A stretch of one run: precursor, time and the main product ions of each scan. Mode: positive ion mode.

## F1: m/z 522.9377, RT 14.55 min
m/z, интенсивность
223.098, 76
270.334, 506
271.326, 81
283.116, 80
296.279, 1000
297.269, 214
298.342, 687
299.297, 92
310.377, 129
314.266, 56
338.309, 53
353.158, 60
380.338, 57
392.230, 114
417.365, 60
422.375, 83
423.207, 54
450.212, 70
462.353, 64
463.302, 76
464.362, 106
465.312, 209
475.278, 83
476.396, 152
477.353, 109
478.288, 64
482.042, 61
489.241, 46
490.312, 46
492.260, 55
502.839, 53
503.379, 124
504.257, 207
504.513, 110
505.339, 228
506.348, 243

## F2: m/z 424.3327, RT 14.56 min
m/z, интенсивность
126.141, 132
152.068, 26
195.062, 29
296.305, 86
297.194, 26
350.332, 36
364.329, 152
365.333, 23
396.423, 23
404.356, 1000
405.351, 348
406.338, 394
407.340, 110

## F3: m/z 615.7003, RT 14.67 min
m/z, интенсивность
195.023, 208
196.057, 29
335.147, 1000
336.171, 123
557.443, 95
597.372, 33
598.408, 23

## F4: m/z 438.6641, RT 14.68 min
m/z, интенсивность
140.053, 90
142.012, 27
160.011, 90
186.060, 32
212.156, 24
254.207, 27
266.163, 28
294.260, 26
296.322, 1000
297.366, 239
308.180, 27
322.280, 91
323.381, 21
336.248, 25
374.344, 24
392.301, 943
393.281, 245
394.332, 60
396.354, 21
410.340, 34
418.296, 34
420.369, 231
420.879, 22
421.318, 73
422.397, 23

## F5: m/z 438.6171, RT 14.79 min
m/z, интенсивность
142.119, 231
143.124, 73
158.009, 85
160.003, 210
172.118, 82
239.035, 99
267.140, 86
296.280, 1000
297.266, 163
322.281, 98
324.298, 196
336.351, 102
338.250, 74
340.991, 82
350.337, 74
366.372, 153
374.264, 417
375.298, 197
378.344, 96
380.280, 88
382.353, 62
392.320, 798
393.250, 269
394.283, 163
395.257, 165
396.277, 223
396.488, 103
402.339, 66
410.290, 376
410.448, 97
411.059, 106
411.327, 87
412.444, 172
420.250, 604
421.426, 125
422.321, 338

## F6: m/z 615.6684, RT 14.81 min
m/z, интенсивность
195.029, 405
206.132, 106
277.188, 142
309.084, 146
309.350, 173
322.129, 120
335.166, 1000
336.183, 260
349.110, 120
352.193, 131
355.008, 107
357.069, 234
358.058, 110
371.176, 340
372.061, 259
378.348, 156
394.303, 111
398.330, 353
399.283, 662
410.378, 115
415.199, 772
425.265, 125
554.397, 215
555.345, 104
557.365, 318
569.260, 163
571.317, 260
578.227, 149
578.410, 112
579.353, 225
580.295, 104
585.258, 114
596.300, 403
597.299, 507
598.459, 542
599.384, 352

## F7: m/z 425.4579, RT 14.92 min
m/z, интенсивность
146.084, 149
179.210, 56
239.042, 119
244.053, 54
270.178, 71
282.272, 57
296.323, 493
297.262, 241
298.320, 80
312.179, 79
324.349, 739
325.029, 50
325.281, 278
326.255, 135
335.272, 61
338.355, 112
339.164, 66
347.112, 60
350.180, 72
364.261, 112
365.303, 74
366.298, 237
367.303, 59
378.306, 132
379.017, 56
388.425, 77
389.242, 57
393.397, 61
396.394, 457
397.317, 128
398.366, 49
405.344, 302
405.472, 76
406.344, 1000
407.284, 565
408.328, 540

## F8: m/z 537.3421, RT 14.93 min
m/z, интенсивность
197.048, 158
213.098, 101
216.058, 26
253.087, 74
255.120, 1000
256.106, 120
257.080, 47
296.282, 103
297.071, 32
331.085, 26
353.366, 30
371.772, 31
381.303, 25
392.421, 29
402.304, 30
405.022, 25
407.303, 27
422.256, 30
424.373, 43
438.305, 264
439.350, 30
446.424, 32
466.198, 35
471.374, 69
479.318, 47
483.380, 28
491.359, 166
492.253, 53
500.393, 25
505.274, 30
518.312, 89
519.519, 36
520.188, 35
520.376, 31
521.359, 46
529.428, 28

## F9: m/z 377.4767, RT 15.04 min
m/z, интенсивность
109.139, 30
123.131, 29
129.072, 59
131.052, 52
141.086, 32
142.087, 165
143.085, 52
144.142, 35
149.087, 33
155.071, 52
157.108, 603
158.059, 56
159.079, 1000
160.101, 117
169.080, 36
171.094, 849
172.089, 133
173.204, 48
183.096, 106
185.076, 136
195.027, 29
197.101, 310
198.073, 56
199.069, 105
209.044, 57
211.125, 108
223.118, 74
225.072, 40
237.137, 38
239.119, 37
251.149, 212
252.098, 52
253.165, 312
254.206, 44
293.130, 93
294.151, 39

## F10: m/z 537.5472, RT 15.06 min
m/z, интенсивность
197.060, 183
251.965, 92
255.063, 1000
256.095, 234
260.116, 76
261.066, 85
287.137, 97
296.326, 196
297.239, 94
324.193, 84
368.380, 68
395.303, 93
402.398, 71
425.085, 108
438.299, 71
441.155, 86
444.242, 68
446.379, 68
462.147, 75
463.276, 68
464.193, 68
471.355, 108
478.321, 97
479.327, 94
490.241, 98
491.349, 97
492.404, 136
497.299, 328
506.380, 88
515.812, 73
518.338, 125
519.399, 282
520.328, 319
521.156, 155
521.412, 153
527.245, 68

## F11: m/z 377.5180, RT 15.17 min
m/z, интенсивность
128.038, 70
129.101, 148
131.079, 48
142.077, 89
143.074, 77
144.110, 53
145.120, 44
155.066, 65
157.108, 600
158.081, 96
159.071, 1000
160.084, 104
169.102, 41
171.113, 766
172.137, 94
173.073, 75
183.218, 149
185.074, 152
195.078, 45
197.103, 539
198.068, 62
199.171, 78
209.116, 84
211.109, 138
223.084, 45
237.142, 50
251.076, 283
253.121, 334
254.147, 150
279.243, 51
283.235, 42
293.169, 297
298.209, 41
307.117, 49
358.324, 429
359.260, 91

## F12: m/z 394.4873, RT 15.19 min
m/z, интенсивность
126.094, 85
133.009, 81
134.120, 353
140.013, 82
173.085, 137
194.986, 127
215.042, 103
227.157, 160
241.166, 107
249.145, 137
251.145, 266
267.109, 224
267.321, 94
268.129, 162
269.211, 246
281.108, 151
291.093, 94
293.243, 92
295.090, 86
296.269, 1000
297.245, 306
305.201, 148
307.145, 81
311.115, 135
322.231, 342
323.178, 264
335.192, 129
336.204, 116
337.248, 75
349.195, 102
350.273, 77
366.346, 438
375.234, 937
376.261, 435
377.177, 462
379.117, 78

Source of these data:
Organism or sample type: Fungi
Acquired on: amaZon X
Preparation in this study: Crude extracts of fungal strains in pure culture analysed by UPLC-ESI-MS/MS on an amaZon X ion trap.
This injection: method: UPLC-ESI-MS/MS, amaZon X; setting: root endosphere isolate; material: crude extract of pure fungal culture
Study: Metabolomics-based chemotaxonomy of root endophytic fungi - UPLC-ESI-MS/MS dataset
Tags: Endophytes, Fungi
